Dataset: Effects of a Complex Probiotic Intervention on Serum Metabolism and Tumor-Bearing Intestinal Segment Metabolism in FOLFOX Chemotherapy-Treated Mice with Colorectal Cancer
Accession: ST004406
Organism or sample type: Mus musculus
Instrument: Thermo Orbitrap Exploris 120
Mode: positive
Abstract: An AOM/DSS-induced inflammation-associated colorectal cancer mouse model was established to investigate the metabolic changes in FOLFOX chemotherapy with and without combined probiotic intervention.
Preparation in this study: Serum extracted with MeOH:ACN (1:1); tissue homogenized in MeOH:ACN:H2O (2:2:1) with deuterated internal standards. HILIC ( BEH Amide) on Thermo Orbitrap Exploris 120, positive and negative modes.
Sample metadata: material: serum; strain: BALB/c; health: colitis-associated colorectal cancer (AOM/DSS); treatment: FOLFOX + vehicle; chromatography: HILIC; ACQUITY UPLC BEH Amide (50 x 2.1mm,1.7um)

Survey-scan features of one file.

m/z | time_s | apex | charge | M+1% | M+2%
300.844 | 251 | 1.1e5 | - | - | -
132.066 | 251 | 1.1e5 | - | - | -
305.145 | 251 | 9.3e4 | - | - | -
404.819 | 251 | 8.1e4 | - | - | -
182.081 | 251 | 8.1e4 | - | - | -
731.607 | 251 | 6.2e4 | - | - | -
176.066 | 251 | 5.2e4 | - | - | -
365.174 | 251 | 3.9e5 | 1 | 16 | -
164.921 | 251 | 1.9e5 | - | - | -
306.852 | 251 | 5.7e4 | - | - | -
322.826 | 251 | 5.6e4 | - | - | -
150.058 | 251 | 5.4e4 | - | - | -
138.077 | 251 | 5.4e4 | - | - | -
247.129 | 252 | 1.9e5 | - | - | -
338.145 | 252 | 1.2e5 | - | - | -
180.894 | 252 | 1.2e5 | - | - | -
285.119 | 252 | 1.1e5 | - | - | -
163.050 | 252 | 6.9e4 | - | - | -
351.158 | 253 | 7.7e5 | 1 | 15 | -
233.113 | 253 | 4.2e5 | - | - | -
262.103 | 253 | 1.5e5 | - | - | -
443.236 | 253 | 1.1e5 | - | - | -
188.176 | 253 | 9.7e4 | - | - | -
232.140 | 254 | 1.4e6 | 1 | 8 | -
180.088 | 254 | 5.5e5 | - | - | -
174.135 | 254 | 4.1e5 | - | - | -
173.021 | 254 | 1.7e5 | - | - | -
174.098 | 254 | 1.5e5 | - | - | -
98.984 | 254 | 7.9e4 | - | - | -
126.066 | 254 | 5.3e4 | - | - | -
327.080 | 255 | 6.7e5 | - | - | -
305.098 | 255 | 5.2e5 | - | - | -
140.118 | 255 | 1.4e5 | - | - | -
143.082 | 255 | 9.2e4 | - | - | -
111.067 | 255 | 6.1e4 | - | - | -
212.043 | 255 | 2.0e5 | - | - | -
186.099 | 255 | 1.3e5 | - | - | -
211.192 | 255 | 6.0e4 | - | - | -
426.246 | 256 | 1.3e6 | 1 | 21 | -
304.162 | 256 | 6.3e5 | 1 | 11 | -
331.167 | 256 | 1.5e5 | - | - | -
156.068 | 256 | 1.0e5 | - | - | -
216.985 | 256 | 6.7e4 | - | - | -
822.076 | 257 | 7.2e4 | - | - | -
407.229 | 258 | 7.8e4 | - | - | -
597.786 | 259 | 5.7e5 | 2 | 60 | -
608.777 | 259 | 6.8e4 | 2 | 78 | -
272.172 | 259 | 3.7e5 | 1 | 10 | -
204.134 | 259 | 1.9e5 | - | - | -
246.134 | 259 | 5.2e4 | - | - | -
289.126 | 260 | 6.5e5 | 1 | 9 | -
551.239 | 260 | 1.4e5 | - | - | -
469.106 | 260 | 6.0e4 | - | - | -
246.181 | 260 | 5.0e4 | - | - | -
168.077 | 261 | 8.8e4 | - | - | -
140.093 | 262 | 6.0e5 | - | - | -
369.225 | 262 | 5.1e5 | 1 | 18 | -
734.352 | 262 | 1.2e5 | - | - | -
777.869 | 262 | 6.5e4 | - | - | -
269.115 | 263 | 1.9e5 | 2 | 21 | -
537.223 | 263 | 1.4e5 | - | - | -
198.135 | 263 | 1.4e5 | - | - | -
156.065 | 263 | 1.0e5 | - | - | -
128.954 | 263 | 7.4e4 | - | - | -
796.840 | 263 | 1.6e5 | 2 | 94 | -
805.353 | 263 | 1.1e5 | 2 | 87 | -
807.830 | 263 | 9.3e4 | 2 | 80 | -
577.764 | 264 | 1.6e5 | 2 | 56 | -
288.167 | 264 | 1.6e5 | - | - | -
158.104 | 264 | 9.3e4 | - | - | -
156.949 | 264 | 8.0e4 | - | - | -
277.103 | 264 | 6.7e4 | - | - | -
144.928 | 264 | 5.9e4 | - | - | -
239.187 | 265 | 5.5e4 | - | - | -
172.922 | 266 | 5.8e4 | - | - | -
712.831 | 267 | 1.1e6 | 2 | 74 | -
874.890 | 267 | 1.7e5 | 2 | 81 | -
723.822 | 267 | 1.3e5 | 2 | 72 | -
332.193 | 267 | 1.1e5 | - | - | -
337.172 | 268 | 5.2e5 | 1 | 14 | -
662.307 | 268 | 5.0e5 | 2 | 69 | -
108.056 | 268 | 1.2e5 | - | - | -
225.124 | 268 | 8.0e4 | - | - | -
405.162 | 268 | 6.0e4 | - | - | -
675.836 | 268 | 5.7e4 | - | - | -
156.063 | 269 | 6.2e4 | - | - | -
156.070 | 270 | 2.2e5 | - | - | -
548.252 | 270 | 1.4e5 | - | - | -
110.071 | 272 | 1.9e6 | - | - | -
783.335 | 272 | 7.3e5 | 2 | 75 | -
171.096 | 272 | 5.2e5 | - | - | -
791.847 | 272 | 4.5e5 | 2 | 80 | -
794.325 | 272 | 4.2e5 | 2 | 77 | -
156.068 | 272 | 2.2e5 | - | - | -
233.150 | 272 | 2.6e6 | 1 | 11 | -
802.313 | 272 | 9.6e4 | 1 | 57 | -
200.041 | 272 | 6.2e4 | - | - | -
790.882 | 273 | 3.1e5 | 2 | 83 | -
805.850 | 273 | 2.6e5 | 2 | 87 | -
814.359 | 273 | 2.3e5 | - | - | -
740.358 | 273 | 2.0e5 | 2 | 76 | -
402.098 | 273 | 1.1e5 | - | - | -
288.087 | 273 | 1.1e5 | - | - | -
318.129 | 273 | 8.5e4 | - | - | -
253.202 | 273 | 7.1e4 | - | - | -
295.150 | 273 | 7.0e4 | - | - | -
223.045 | 273 | 6.9e4 | - | - | -
205.118 | 273 | 6.4e4 | - | - | -
252.157 | 273 | 6.2e4 | - | - | -
291.155 | 273 | 6.1e4 | - | - | -
263.038 | 273 | 6.0e4 | - | - | -
309.043 | 273 | 5.5e4 | - | - | -
196.072 | 273 | 5.4e4 | - | - | -
831.860 | 274 | 3.0e6 | 2 | 83 | -
861.385 | 274 | 1.7e6 | 2 | 78 | -
781.336 | 274 | 8.6e5 | 2 | 74 | -
839.846 | 274 | 6.3e5 | 2 | 83 | -
842.850 | 274 | 4.8e5 | 2 | 102 | -
359.125 | 274 | 3.4e5 | 1 | 21 | -
281.048 | 274 | 3.4e5 | - | - | -
850.837 | 274 | 2.7e5 | 2 | 92 | -
872.377 | 274 | 2.6e5 | 2 | 94 | -
375.099 | 274 | 2.1e5 | - | - | -
789.324 | 274 | 2.0e5 | 2 | 77 | -
91.320 | 274 | 1.9e5 | - | - | -
853.841 | 274 | 1.7e5 | 2 | 79 | -
870.428 | 274 | 1.7e5 | 2 | 98 | -
430.162 | 274 | 1.6e5 | - | - | -
386.124 | 274 | 1.6e5 | - | - | -
85.594 | 274 | 1.4e5 | - | - | -
861.830 | 274 | 1.1e5 | 2 | 92 | -
266.173 | 274 | 1.1e5 | - | - | -
85.650 | 274 | 1.1e5 | - | - | -
446.136 | 274 | 8.8e4 | - | - | -
408.180 | 274 | 8.4e4 | - | - | -
800.313 | 274 | 7.5e4 | - | - | -
821.289 | 274 | 7.3e4 | - | - | -
280.092 | 274 | 7.1e4 | - | - | -
289.072 | 274 | 6.9e4 | - | - | -
457.162 | 274 | 6.5e4 | - | - | -
501.199 | 274 | 6.4e4 | - | - | -
159.113 | 274 | 5.2e4 | - | - | -
330.098 | 274 | 5.1e4 | - | - | -
883.896 | 274 | 4.4e5 | - | - | -
798.341 | 274 | 2.2e5 | 2 | 83 | -
805.356 | 274 | 1.1e5 | - | - | -
792.825 | 274 | 6.9e4 | - | - | -
307.150 | 274 | 6.4e4 | - | - | -
797.846 | 274 | 6.4e4 | - | - | -
599.615 | 275 | 1.2e6 | 3 | 83 | -
99.881 | 275 | 1.6e5 | - | - | -
936.814 | 275 | 1.4e5 | 3 | 198 | -
99.936 | 275 | 1.3e5 | - | - | -
917.898 | 275 | 1.0e5 | 2 | 91 | -
239.001 | 275 | 9.6e4 | - | - | -
297.022 | 275 | 7.6e4 | - | - | -
929.486 | 275 | 5.6e4 | 3 | 164 | -
612.265 | 275 | 5.5e4 | - | - | -
606.942 | 276 | 1.2e6 | 3 | 84 | -
848.395 | 276 | 8.8e5 | 2 | 90 | -
909.910 | 276 | 4.1e5 | 2 | 89 | -
318.202 | 276 | 2.8e5 | 1 | 15 | -
1093.293 | 276 | 1.7e5 | 1 | 50 | 64
573.260 | 276 | 1.7e5 | 3 | 75 | -
859.890 | 276 | 8.4e4 | - | - | -
1094.164 | 276 | 8.0e4 | - | - | -
1096.413 | 276 | 6.4e4 | - | - | -
1098.784 | 276 | 5.2e4 | - | - | -
806.337 | 277 | 4.8e5 | 2 | 82 | -
814.851 | 277 | 3.5e5 | 2 | 82 | -
817.327 | 277 | 3.1e5 | 2 | 78 | -
1093.666 | 277 | 1.2e5 | - | - | -
1093.790 | 277 | 1.0e5 | 2 | 84 | -
1093.915 | 277 | 8.8e4 | - | - | -
1098.037 | 277 | 5.1e4 | - | - | -
304.162 | 277 | 8.8e5 | 1 | 11 | -
1093.541 | 277 | 1.5e5 | 1 | 37 | 64
206.055 | 277 | 1.2e5 | - | - | -
876.390 | 277 | 8.8e4 | 1 | 53 | -
597.926 | 277 | 8.8e4 | - | - | -
1095.416 | 277 | 8.7e4 | 2 | 97 | -
972.150 | 277 | 5.9e4 | - | - | -
884.388 | 278 | 5.9e5 | 2 | 87 | -
262.051 | 278 | 4.6e5 | 1 | 7 | -
895.380 | 278 | 2.0e5 | 2 | 95 | -
241.031 | 278 | 1.7e5 | - | - | -
1092.165 | 278 | 1.1e5 | - | - | -
971.486 | 278 | 1.1e5 | - | - | -
1094.040 | 278 | 9.4e4 | - | - | -
1090.291 | 278 | 8.8e4 | - | - | -
1095.789 | 278 | 7.1e4 | - | - | -
316.979 | 278 | 5.3e4 | - | - | -
876.839 | 278 | 5.2e4 | - | - | -
1092.418 | 279 | 1.8e5 | 1 | 108 | -
1094.664 | 279 | 6.4e4 | 2 | 108 | -
969.483 | 279 | 5.6e4 | - | - | -
1092.545 | 280 | 1.8e5 | - | - | -
1092.292 | 280 | 1.3e5 | - | - | -
973.819 | 280 | 6.2e4 | - | - | -
1091.787 | 280 | 5.9e4 | - | - | -
